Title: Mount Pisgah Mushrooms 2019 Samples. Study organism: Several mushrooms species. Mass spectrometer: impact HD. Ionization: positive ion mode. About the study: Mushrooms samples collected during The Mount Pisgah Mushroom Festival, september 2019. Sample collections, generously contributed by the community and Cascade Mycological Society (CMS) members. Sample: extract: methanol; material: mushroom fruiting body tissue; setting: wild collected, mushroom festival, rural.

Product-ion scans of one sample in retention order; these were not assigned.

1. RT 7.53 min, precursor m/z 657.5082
- DOMINANT (above 25% of base peak): 657.507
- INTERMEDIATE (5-25%): 319.213,375.242,655.492
- MINOR (below 5%): 282.267,301.201,320.219,339.281,340.287,341.198,342.201,373.222,374.230,376.246,655.606

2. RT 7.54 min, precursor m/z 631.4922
- DOMINANT (above 25% of base peak): 629.476,631.491
- INTERMEDIATE (5-25%): 355.215,375.243,629.549
- MINOR (below 5%): 235.116,291.180,301.213,313.265,317.198,319.215,335.209,351.207,356.221,365.094,373.224,571.502,628.567

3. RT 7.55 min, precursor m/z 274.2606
- DOMINANT (above 25% of base peak): 274.261
- INTERMEDIATE (5-25%): 88.046,191.068,256.248
- MINOR (below 5%): 70.033,79.020,102.061,105.043,106.058,107.063,176.068,212.214,218.092,230.232

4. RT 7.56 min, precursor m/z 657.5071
- DOMINANT (above 25% of base peak): 375.242,655.491,657.506
- INTERMEDIATE (5-25%): 319.213,376.245
- MINOR (below 5%): 261.205,282.269,301.200,317.197,320.218,335.246,339.277,373.226,377.255,654.483

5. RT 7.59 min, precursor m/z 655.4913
- DOMINANT (above 25% of base peak): 375.242,655.491
- INTERMEDIATE (5-25%): 376.247
- MINOR (below 5%): 261.209,282.267,317.198,319.214,335.247,339.275,373.231,377.250,653.471

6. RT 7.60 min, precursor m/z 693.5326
- DOMINANT (above 25% of base peak): 173.133,575.503,576.505,597.483
- INTERMEDIATE (5-25%): 115.085,117.065,175.113,231.180,233.160,239.221,263.222,577.509,598.488
- MINOR (below 5%): 120.941,261.208,317.199,615.499,691.547

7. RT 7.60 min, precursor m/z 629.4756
- DOMINANT (above 25% of base peak): 629.474
- INTERMEDIATE (5-25%): 317.200,373.226,627.532
- MINOR (below 5%): 123.017,277.204,299.289,310.298,313.262,318.202,327.333,335.213,339.273,349.230,351.242,565.563,615.492,627.450

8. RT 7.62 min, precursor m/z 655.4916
- DOMINANT (above 25% of base peak): 375.242,655.491
- INTERMEDIATE (5-25%): 317.198,319.216
- MINOR (below 5%): 261.202,282.267,310.301,318.200,320.215,321.227,335.247,337.261,339.281,373.227,374.229,376.245,653.398,653.477

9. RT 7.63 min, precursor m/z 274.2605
- DOMINANT (above 25% of base peak): 256.248,274.260
- INTERMEDIATE (5-25%): 70.032,88.047,100.048,102.063,117.043,205.079,230.231,254.230
- MINOR (below 5%): 105.042,106.057,130.024,141.045,155.063,212.219,230.131,272.137

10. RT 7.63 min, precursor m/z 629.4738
- DOMINANT (above 25% of base peak): 629.474
- INTERMEDIATE (5-25%): 317.196,373.226,627.536
- MINOR (below 5%): 181.066,197.058,235.116,282.266,310.304,319.209,327.323,331.218,335.218,349.220,569.480,571.517,627.285,627.337

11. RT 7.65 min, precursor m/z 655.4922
- DOMINANT (above 25% of base peak): 655.491
- INTERMEDIATE (5-25%): 317.198,373.226,375.242
- MINOR (below 5%): 109.074,193.066,195.077,217.064,237.099,282.265,310.301,318.201,319.212,320.224,339.281,374.225,596.506,653.477

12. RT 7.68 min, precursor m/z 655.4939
- DOMINANT (above 25% of base peak): 655.492
- INTERMEDIATE (5-25%): 317.200
- MINOR (below 5%): 123.016,124.995,282.270,317.164,318.205,319.221,321.233,335.251,339.287,355.215,373.227,374.228,588.500,635.465,653.425,653.478

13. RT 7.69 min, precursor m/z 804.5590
- DOMINANT (above 25% of base peak): 146.958,599.500,621.486,622.490,745.479,746.480,804.556
- INTERMEDIATE (5-25%): 86.067,132.077,184.055,465.240,575.500,600.506,623.489,747.484,801.589,801.661,802.586

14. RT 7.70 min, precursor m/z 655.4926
- DOMINANT (above 25% of base peak): 655.491
- INTERMEDIATE (5-25%): 317.198,373.227
- MINOR (below 5%): 122.071,123.017,281.283,282.265,299.298,318.203,319.208,320.217,321.226,327.326,339.280,374.231,653.341,653.389,653.471

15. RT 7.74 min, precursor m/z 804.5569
- DOMINANT (above 25% of base peak): 146.959,599.501,621.487,622.486,745.480,746.485,801.590,804.555
- INTERMEDIATE (5-25%): 86.066,132.076,465.235,575.500,576.504,600.516,623.493,747.484,801.702,802.602

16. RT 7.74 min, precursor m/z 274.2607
- DOMINANT (above 25% of base peak): 274.260
- INTERMEDIATE (5-25%): 88.047,106.060,230.123,230.230,254.233,256.249
- MINOR (below 5%): 84.015,86.030,102.062,117.039,123.052,134.070,146.072,158.072,191.066,205.085,257.255

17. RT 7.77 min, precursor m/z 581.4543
- DOMINANT (above 25% of base peak): 301.202,303.216
- INTERMEDIATE (5-25%): 282.268,302.207,304.226,578.508
- MINOR (below 5%): 95.054,105.041,123.017,223.075,265.084,268.111,277.165,279.217,299.296,309.157,579.202,579.363

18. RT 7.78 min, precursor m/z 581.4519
- DOMINANT (above 25% of base peak): 301.201,303.216
- INTERMEDIATE (5-25%): 282.272,302.207,578.505
- MINOR (below 5%): 115.053,173.110,195.082,209.135,223.081,281.285,299.291,304.220,311.098,409.212,579.274,579.341,579.508

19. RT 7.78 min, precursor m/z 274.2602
- DOMINANT (above 25% of base peak): 274.260
- INTERMEDIATE (5-25%): 88.046,106.059,254.231,256.248
- MINOR (below 5%): 90.977,95.060,102.062,105.040,155.064,191.067,212.219,218.089,230.124,230.232,231.108,233.116,272.225

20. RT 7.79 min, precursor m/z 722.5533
- DOMINANT (above 25% of base peak): 115.085,173.133,585.484,599.504,600.507,601.517,621.485,622.487,623.496,685.436,686.445,719.458,720.467
- INTERMEDIATE (5-25%): 117.064,120.941,607.389,719.554,720.580

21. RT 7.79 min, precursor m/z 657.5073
- DOMINANT (above 25% of base peak): 657.507
- INTERMEDIATE (5-25%): 321.228,655.429,655.490,655.566
- MINOR (below 5%): 104.079,123.017,245.214,281.288,319.213,325.199,339.276,341.196,373.232,377.263,439.195,460.288,601.521

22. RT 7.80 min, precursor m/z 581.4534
- DOMINANT (above 25% of base peak): 301.201,303.216
- INTERMEDIATE (5-25%): 282.264,302.204,304.220
- MINOR (below 5%): 95.056,279.223,578.504

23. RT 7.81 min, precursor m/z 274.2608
- DOMINANT (above 25% of base peak): 274.260
- INTERMEDIATE (5-25%): 88.047,102.064,105.041,106.059,117.043,230.125,230.232,254.231,256.250
- MINOR (below 5%): 70.034,191.069,205.086,212.218,218.096,233.117,255.236,257.252

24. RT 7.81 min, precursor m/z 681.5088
- DOMINANT (above 25% of base peak): 369.232,370.235,401.259
- INTERMEDIATE (5-25%): 105.042,122.072,333.231,347.249,371.238,379.276,402.263,551.329,583.473,607.393,622.028,678.576
- MINOR (below 5%): 195.117,348.253,561.486

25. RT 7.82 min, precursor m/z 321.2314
- DOMINANT (above 25% of base peak): 123.055,179.123,321.235
- INTERMEDIATE (5-25%): 109.038,124.060,180.128,265.166,266.168,319.157,319.219
- MINOR (below 5%): 107.058,135.055,137.113,141.045,149.071,193.140,303.221

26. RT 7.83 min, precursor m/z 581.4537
- DOMINANT (above 25% of base peak): 301.202
- INTERMEDIATE (5-25%): 302.204,303.217,304.221
- MINOR (below 5%): 93.045,95.056,137.108,209.062,217.063,281.281,282.264,319.176,578.506,578.660,579.330,581.445

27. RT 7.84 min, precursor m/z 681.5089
- DOMINANT (above 25% of base peak): 369.233,401.258
- INTERMEDIATE (5-25%): 105.043,122.072,333.234,347.247,370.238,371.241,379.274,402.262,495.268,551.330,583.479,622.028,664.620,678.583,679.578
- MINOR (below 5%): 348.258

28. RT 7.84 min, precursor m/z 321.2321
- DOMINANT (above 25% of base peak): 123.055,179.123
- INTERMEDIATE (5-25%): 109.038,180.127,319.158,319.217,321.232
- MINOR (below 5%): 69.038,95.054,102.032,105.046,119.059,121.076,124.057,133.076,135.055,164.018,303.225

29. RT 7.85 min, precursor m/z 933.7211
- DOMINANT (above 25% of base peak): 933.721
- INTERMEDIATE (5-25%): 319.215,637.477,931.704
- MINOR (below 5%): 175.112,209.059,333.189,526.334,638.483,653.473,654.491,745.469,746.489,804.557,805.553,929.697,930.675,932.162

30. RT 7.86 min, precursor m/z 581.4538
- DOMINANT (above 25% of base peak): 301.203
- INTERMEDIATE (5-25%): 95.057,235.115,267.109,299.297,302.206,303.218,304.223,317.199,489.217,537.540,579.261,579.305,579.363,579.461
- MINOR (below 5%): 281.273,360.186,434.155
